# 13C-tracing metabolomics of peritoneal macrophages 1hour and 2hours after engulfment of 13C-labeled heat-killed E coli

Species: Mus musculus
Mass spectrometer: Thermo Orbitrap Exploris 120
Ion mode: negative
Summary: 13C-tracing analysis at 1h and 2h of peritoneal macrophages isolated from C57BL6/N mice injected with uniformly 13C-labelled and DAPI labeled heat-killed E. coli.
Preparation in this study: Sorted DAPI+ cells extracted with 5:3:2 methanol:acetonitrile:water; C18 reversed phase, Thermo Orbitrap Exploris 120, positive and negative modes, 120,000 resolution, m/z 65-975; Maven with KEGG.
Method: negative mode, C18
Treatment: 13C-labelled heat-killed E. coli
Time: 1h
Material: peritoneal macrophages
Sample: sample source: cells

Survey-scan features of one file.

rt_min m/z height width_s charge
3.22 825.565 1.4e5 4 -
3.22 353.032 1.1e5 25 -
3.22 685.965 1.0e5 2 -
3.22 870.579 1.0e5 8 -
3.22 97.328 1.0e5 2 -
3.22 458.260 1.0e5 2 -
3.22 305.216 8.9e4 3 -
3.22 731.436 4.0e5 32 -
3.22 514.358 3.8e5 51 1
3.22 724.520 3.1e5 3 -
3.22 278.050 2.2e5 14 -
3.22 127.341 1.8e5 8 -
3.22 826.567 1.3e5 3 -
3.22 115.004 1.2e5 2 -
3.22 669.298 1.1e5 18 -
3.22 481.115 1.1e5 8 -
3.22 547.235 1.0e5 7 -
3.22 530.301 9.6e4 4 -
3.22 383.257 9.0e4 4 -
3.22 91.816 8.4e4 1 -
3.22 65.482 8.0e4 16 -
3.23 341.167 1.4e5 2 -
3.23 125.900 1.2e5 8 -
3.23 591.343 1.2e5 5 -
3.23 737.494 1.0e5 6 -
3.23 853.617 9.8e4 3 -
3.23 523.341 8.8e4 7 -
3.23 822.439 8.1e4 4 -
3.23 808.511 9.5e4 3 -
3.23 327.180 9.4e4 2 -
3.23 147.959 1.4e5 30 -
3.23 740.538 1.1e5 3 -
3.23 411.234 9.5e4 4 -
3.23 173.046 8.6e4 2 -
3.24 819.532 1.2e5 10 -
3.24 402.141 1.2e5 19 -
3.24 110.899 9.9e4 2 -
3.24 521.219 9.7e4 5 -
3.24 734.436 1.1e5 3 -
3.25 509.337 4.0e5 75 -
3.25 367.246 2.8e5 11 -
3.25 389.292 2.6e5 7 -
3.25 509.342 2.1e5 3 -
3.25 407.266 2.0e5 15 -
3.25 685.965 1.9e5 1 2
3.25 511.340 1.9e5 3 -
3.25 160.937 1.5e5 17 -
3.25 509.394 1.4e5 2 -
3.25 178.067 1.1e5 3 -
3.25 715.423 1.1e5 11 -
3.25 396.278 9.0e4 2 -
3.25 366.222 2.0e5 13 -
3.25 602.357 1.8e5 11 -
3.25 114.949 1.2e5 16 -
3.25 375.286 8.6e4 4 -
3.26 403.138 3.3e5 18 -
3.26 417.322 2.6e5 2 -
3.26 579.358 1.3e5 1 -
3.26 381.240 1.3e5 2 -
3.26 699.979 9.3e4 6 -
3.26 91.816 9.1e4 4 -
3.26 724.487 4.0e5 2 -
3.26 276.058 3.2e5 54 -
3.26 687.479 1.8e5 8 -
3.26 417.172 1.7e5 16 -
3.26 392.317 1.2e5 23 -
3.26 423.145 1.1e5 7 -
3.26 187.098 1.0e5 21 -
3.26 871.582 1.0e5 4 -
3.26 138.020 9.6e4 2 -
3.26 305.216 9.4e4 2 -
3.26 799.554 9.3e4 4 -
3.27 599.544 2.2e5 2 1
3.27 144.041 1.2e5 3 -
3.27 255.088 1.0e5 6 -
3.27 650.522 9.1e4 4 -
3.27 513.303 1.2e5 19 -
3.27 773.534 1.2e5 6 -
3.27 736.989 9.7e4 6 -
3.27 725.493 1.4e5 12 -
3.27 345.175 9.0e4 13 -
3.28 78.919 6.8e5 53 -
3.28 713.492 1.1e5 4 -
3.28 343.177 2.5e5 24 -
3.28 91.317 2.3e5 5 -
3.28 740.522 2.2e5 4 1
3.28 389.326 2.2e5 3 -
3.28 603.352 1.9e5 13 -
3.28 657.457 9.0e4 7 -
3.29 590.339 6.6e5 78 -
3.29 367.247 2.6e5 5 -
3.29 824.647 1.5e5 22 -
3.29 573.324 1.3e5 6 -
3.29 331.284 1.1e5 4 -
3.29 453.271 9.3e4 8 -
3.29 171.103 8.1e4 3 -
3.29 723.981 1.9e5 3 -
3.29 419.293 1.3e5 2 -
3.29 714.428 1.2e5 26 -
3.29 97.328 1.2e5 3 -
3.29 822.438 8.6e4 2 -
3.30 92.928 8.1e5 19 -
3.30 699.477 1.9e5 11 -
3.30 135.042 1.4e5 26 -
3.30 611.329 1.2e5 7 -
3.30 579.358 1.2e5 2 -
3.30 395.239 1.1e5 5 -
3.30 275.049 8.3e4 5 -
3.30 525.357 8.0e4 6 -
3.30 112.999 1.3e5 12 -
3.31 83.025 3.5e5 2 -
3.31 699.517 1.4e5 9 -
3.31 138.020 8.5e4 2 -
3.31 629.368 1.9e5 9 -
3.31 536.406 1.5e5 8 -
3.31 80.975 1.2e5 20 -
3.31 365.240 1.0e5 3 -
3.31 147.019 9.3e4 9 -
3.32 134.897 2.4e5 6 -
3.32 737.494 1.6e5 1 -
3.32 298.157 1.3e5 27 -
3.32 445.256 8.7e4 10 -
3.32 461.349 8.3e4 3 -
3.32 681.543 1.9e5 3 -
3.32 728.560 1.6e5 2 -
3.32 823.563 1.5e5 15 -
3.32 148.994 1.0e5 4 -
3.32 870.578 9.3e4 3 -
3.32 667.475 9.3e4 2 -
3.32 119.947 8.5e4 5 -
3.32 295.264 2.5e5 2 -
3.32 367.246 2.4e5 3 -
3.32 511.340 2.0e5 3 -
3.32 367.216 1.4e5 7 -
3.32 583.398 1.3e5 29 -
3.32 97.328 1.1e5 2 -
3.32 560.330 1.1e5 4 -
3.32 197.077 8.3e4 2 -
3.33 703.598 1.1e5 2 -
3.33 712.987 9.1e4 7 -
3.33 799.553 8.9e4 3 -
3.33 134.897 2.6e5 5 -
3.33 396.276 1.2e5 2 -
3.33 551.363 1.2e5 12 -
3.33 740.538 1.0e5 7 -
3.33 315.254 1.0e5 6 -
3.33 360.299 1.0e5 2 -
3.33 311.981 8.3e4 2 -
3.34 677.450 8.4e4 2 -
3.34 397.269 9.0e4 2 -
3.35 359.296 3.2e5 2 -
3.35 389.325 2.3e5 4 -
3.35 365.245 1.8e5 4 -
3.35 248.582 1.5e5 22 -
3.35 439.301 1.5e5 2 -
3.35 156.866 9.0e4 2 -
3.35 127.341 1.5e5 4 -
3.35 850.647 1.1e5 6 -
3.35 411.234 9.3e4 2 -
3.36 748.529 7.7e5 36 -
3.36 367.246 2.2e5 1 -
3.36 377.299 1.4e5 4 -
3.36 72.993 1.4e5 4 -
3.36 705.571 1.3e5 5 -
3.36 411.288 1.1e5 8 -
3.36 739.512 2.7e5 19 -
3.36 389.292 2.6e5 9 -
3.36 178.067 8.6e4 4 -
3.36 174.887 8.1e4 4 -
3.36 365.289 1.2e5 8 -
3.36 738.629 1.0e5 3 -
3.36 702.542 1.0e5 2 -
3.36 826.557 8.3e4 2 -
3.36 313.115 8.3e4 3 -
3.37 704.569 2.6e5 28 -
3.37 781.571 1.7e5 11 -
3.37 281.249 1.4e5 3 -
3.37 734.436 1.3e5 4 -
3.37 790.538 1.3e5 2 -
3.37 180.034 1.3e5 9 -
3.37 509.323 1.1e5 2 -
3.37 480.310 1.1e5 2 -
3.37 161.914 1.1e5 5 -
3.37 481.115 9.3e4 1 -
3.37 558.333 2.5e5 8 -
3.37 91.317 2.2e5 3 -
3.37 118.970 1.1e5 16 -
3.37 785.670 1.1e5 7 -
3.37 255.088 1.0e5 4 -
3.37 423.145 9.9e4 7 -
3.37 313.165 9.0e4 2 -
3.37 836.543 8.8e4 4 -
3.37 299.044 8.7e4 4 -
3.38 279.047 4.1e5 49 -
3.38 83.025 3.2e5 2 -
3.38 389.325 2.6e5 2 -
3.38 367.246 2.3e5 2 -
3.38 649.303 2.0e5 7 -
3.38 97.328 1.2e5 3 -
3.38 538.396 1.1e5 12 -
